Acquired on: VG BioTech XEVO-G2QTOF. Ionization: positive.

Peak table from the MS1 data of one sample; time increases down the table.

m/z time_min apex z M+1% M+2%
449.111 5.17 1.8e2 - - -
581.208 5.18 2.4e2 - - -
599.226 5.18 1.1e2 - - -
646.252 5.20 4.0e2 - - -
598.230 5.20 1.6e2 - - -
182.981 5.20 1.2e2 - - -
663.118 5.21 4.0e2 - - -
130.967 5.22 2.7e2 - - -
128.952 5.25 2.7e2 - - -
611.196 5.25 2.6e2 - - -
147.931 5.25 1.7e2 - - -
143.039 5.25 1.4e2 - - -
636.320 5.26 2.2e2 - - -
190.955 5.26 1.6e2 - - -
643.180 5.26 1.6e2 - - -
527.207 5.27 1.4e2 - - -
183.139 5.28 1.2e2 - - -
820.286 5.30 4.2e2 - - -
153.127 5.30 2.0e2 - - -
627.173 5.30 1.9e2 - - -
612.189 5.30 1.9e2 - - -
598.197 5.30 1.8e2 - - -
225.146 5.30 1.7e2 - - -
612.161 5.30 1.2e2 - - -
529.215 5.32 3.0e2 - - -
495.209 5.32 1.4e2 - - -
720.140 5.33 1.5e2 - - -
225.152 5.33 1.5e2 - - -
594.184 5.33 1.3e2 - - -
737.328 5.35 3.8e2 - - -
747.144 5.35 3.6e2 1 46 42
475.180 5.35 2.5e2 - - -
158.003 5.39 3.9e2 - - -
442.263 5.39 1.8e2 - - -
153.130 5.39 1.3e2 - - -
517.194 5.39 1.1e2 - - -
149.130 5.40 1.2e2 - - -
123.079 5.40 1.4e2 - - -
169.084 5.41 2.1e2 - - -
125.094 5.41 1.6e2 - - -
